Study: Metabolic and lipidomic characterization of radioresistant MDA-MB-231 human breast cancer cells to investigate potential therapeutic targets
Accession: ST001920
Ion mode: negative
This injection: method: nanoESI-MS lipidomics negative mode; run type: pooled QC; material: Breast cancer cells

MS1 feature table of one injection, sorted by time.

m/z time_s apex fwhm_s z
512.1 60 3.1e3 9 -
617.3 60 3.1e3 2 -
1038.0 60 4.5e3 1 -
1067.3 60 3.6e3 4 -
581.0 60 2.9e3 1 -
789.1 60 6.7e3 3 -
776.7 60 3.1e3 2 1
832.1 60 3.0e3 1 -
812.3 60 2.8e3 10 -
610.5 60 7.1e3 3 -
886.6 60 6.6e3 3 -
784.2 60 5.2e3 10 -
577.8 60 4.6e3 1 -
864.6 60 4.3e3 6 1
617.3 60 3.5e3 5 -
719.6 60 3.5e3 3 -
1041.1 60 3.1e3 5 -
837.5 60 3.1e3 9 -
623.8 60 3.0e3 16 -
553.1 60 2.8e3 8 -
576.1 61 5.4e3 8 -
834.0 61 4.5e3 10 -
1040.7 61 3.9e3 6 1
641.3 61 2.8e3 5 -
830.6 61 2.8e3 4 -
818.3 61 5.3e3 3 -
537.8 61 5.1e3 3 -
581.2 61 3.6e3 6 -
551.5 61 3.5e3 8 -
813.6 61 2.8e3 3 -
1039.1 61 3.2e3 5 -
549.2 61 3.2e3 9 -
721.6 61 2.9e3 7 -
608.3 61 7.4e3 12 -
588.0 61 5.7e3 4 -
592.4 61 4.3e3 3 -
557.4 61 3.3e3 1 -
1062.4 61 3.0e3 4 -
884.6 61 2.9e3 6 -
622.2 61 2.8e3 7 -
612.5 61 6.1e3 3 -
749.5 61 3.2e3 6 -
631.5 61 3.0e3 6 -
805.2 61 3.0e3 6 -
578.0 61 6.8e3 7 -
509.0 61 6.7e3 6 -
557.0 61 5.5e3 6 -
836.0 61 4.2e3 2 -
864.6 61 3.5e3 8 -
792.4 61 3.3e3 4 -
1068.7 61 3.2e3 17 -
757.2 61 2.8e3 3 -
785.2 61 6.6e3 3 -
599.4 61 3.5e3 13 -
1068.8 61 3.4e3 2 -
624.1 61 3.2e3 13 -
634.8 61 3.1e3 4 -
722.5 61 3.1e3 5 -
1038.2 61 2.9e3 3 -
539.1 61 6.8e3 7 -
616.5 61 6.0e3 2 -
607.7 61 4.2e3 2 -
774.4 61 3.6e3 11 -
776.5 61 3.2e3 3 -
648.1 61 3.0e3 7 -
1041.8 61 2.8e3 3 -
818.5 62 6.4e3 5 -
607.8 62 5.1e3 4 -
613.2 62 4.7e3 5 -
762.2 62 4.6e3 6 -
831.6 62 3.9e3 16 -
816.4 62 3.1e3 7 -
657.0 62 3.0e3 2 -
583.5 62 6.9e3 8 -
820.3 62 4.2e3 2 -
1062.7 62 3.8e3 6 -
549.2 62 3.6e3 7 -
1037.7 62 3.2e3 1 1
751.6 62 3.2e3 4 -
816.3 62 3.1e3 7 -
636.1 62 3.0e3 7 -
764.5 62 2.9e3 4 -
814.3 62 2.9e3 3 1
582.5 62 5.5e3 2 -
559.4 62 5.3e3 2 -
835.7 62 5.1e3 1 -
630.8 62 4.4e3 6 -
719.5 62 4.4e3 6 -
597.8 62 3.8e3 10 -
1063.0 62 3.3e3 11 -
1038.2 62 3.2e3 7 -
616.9 62 4.3e3 4 -
510.7 62 3.7e3 2 -
591.6 62 4.0e3 5 -
579.8 62 3.9e3 5 -
507.1 62 3.3e3 9 -
533.2 62 3.2e3 6 -
1012.8 62 3.1e3 8 -
640.4 62 2.9e3 3 -
792.4 62 2.9e3 7 -
